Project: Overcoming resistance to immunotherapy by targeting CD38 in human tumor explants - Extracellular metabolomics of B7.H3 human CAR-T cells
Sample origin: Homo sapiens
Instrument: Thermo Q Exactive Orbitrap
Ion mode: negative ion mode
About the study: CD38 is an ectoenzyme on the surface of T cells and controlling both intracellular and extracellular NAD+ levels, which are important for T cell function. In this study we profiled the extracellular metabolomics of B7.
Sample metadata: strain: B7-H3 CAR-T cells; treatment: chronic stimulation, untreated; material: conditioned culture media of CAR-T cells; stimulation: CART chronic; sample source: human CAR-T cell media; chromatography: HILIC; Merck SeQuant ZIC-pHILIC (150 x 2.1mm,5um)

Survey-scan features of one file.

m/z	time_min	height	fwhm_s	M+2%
297.990	7.08	4.0e5	21	-
364.037	7.09	8.3e5	5	-
515.061	7.09	3.7e5	5	-
123.902	7.09	2.7e5	14	-
228.986	7.09	2.5e5	6	-
227.960	7.11	2.6e6	7	-
430.084	7.11	1.9e6	5	-
302.051	7.11	1.6e6	7	-
210.038	7.11	1.0e6	10	-
408.089	7.11	8.7e5	7	-
327.996	7.11	5.1e5	3	-
307.066	7.11	3.6e5	14	-
201.113	7.11	3.1e5	11	-
302.000	7.11	3.0e5	11	-
278.124	7.13	2.8e6	8	-
295.033	7.13	1.5e6	6	-
324.033	7.13	1.1e6	6	-
203.067	7.13	5.5e5	7	-
196.061	7.13	5.4e5	8	-
365.135	7.13	4.1e5	14	-
283.085	7.13	3.7e5	5	-
291.035	7.15	2.1e6	10	-
226.083	7.15	1.5e6	7	-
246.061	7.15	1.3e6	6	-
216.051	7.15	1.2e6	6	-
188.092	7.15	1.1e6	9	-
230.103	7.15	1.0e6	6	-
83.014	7.15	1.0e6	7	-
248.077	7.15	9.7e5	14	-
292.082	7.15	8.6e5	6	-
131.009	7.15	8.5e5	6	-
155.009	7.15	8.4e5	6	-
165.066	7.15	8.2e5	10	-
151.051	7.15	7.2e5	10	-
156.030	7.15	7.0e5	7	-
214.035	7.15	6.7e5	8	-
73.029	7.15	6.0e5	9	-
303.053	7.15	5.9e5	8	-
188.056	7.15	5.4e5	9	-
177.040	7.15	5.0e5	9	-
221.066	7.15	4.4e5	16	-
369.007	7.15	4.0e5	16	-
82.030	7.15	3.8e5	9	-
109.040	7.15	3.7e5	34	-
230.066	7.15	3.2e5	11	-
365.036	7.17	2.6e6	6	-
231.050	7.17	2.4e6	9	-
146.045	7.17	2.4e6	7	-
201.040	7.17	2.0e6	9	-
259.129	7.17	1.9e6	8	-
228.098	7.17	1.4e6	7	-
273.072	7.17	1.4e6	24	-
153.067	7.17	1.3e6	7	-
116.067	7.17	1.1e6	7	-
319.047	7.17	1.0e6	5	-
275.057	7.17	7.9e5	6	-
163.061	7.17	7.8e5	6	-
193.035	7.17	7.6e5	9	-
98.024	7.17	7.6e5	72	-
317.068	7.17	7.3e5	3	-
171.077	7.17	7.0e5	11	-
247.045	7.17	6.9e5	10	-
417.067	7.17	6.4e5	8	-
345.063	7.17	6.1e5	5	-
274.056	7.17	6.0e5	28	-
293.114	7.17	6.0e5	7	-
169.087	7.17	5.9e5	6	-
347.042	7.17	5.4e5	5	-
116.035	7.17	5.4e5	21	-
203.019	7.17	5.3e5	7	-
273.061	7.17	5.1e5	3	-
199.072	7.17	5.0e5	10	-
344.043	7.17	5.0e5	5	-
154.998	7.17	4.8e5	8	-
228.087	7.17	4.8e5	10	-
315.072	7.17	4.7e5	7	-
135.056	7.17	4.7e5	15	-
210.088	7.17	4.6e5	8	-
185.056	7.17	4.4e5	9	-
328.067	7.17	4.2e5	6	-
139.051	7.17	3.9e5	15	-
301.056	7.17	3.8e5	5	-
242.066	7.17	3.3e5	13	-
250.071	7.17	3.0e5	8	-
339.123	7.17	2.7e5	9	-
229.082	7.19	2.3e6	9	-
128.074	7.19	1.9e6	9	-
168.077	7.19	1.9e6	11	-
383.046	7.19	1.7e6	7	-
277.056	7.19	1.7e6	11	-
335.061	7.19	1.5e6	14	-
329.051	7.19	9.8e5	8	-
203.036	7.19	9.6e5	6	-
191.030	7.19	9.1e5	9	-
149.045	7.19	8.2e5	10	-
127.004	7.19	8.0e5	14	-
155.046	7.19	7.7e5	9	-
139.998	7.19	7.6e5	7	-
231.031	7.19	5.0e5	5	-
174.016	7.19	4.6e5	8	-
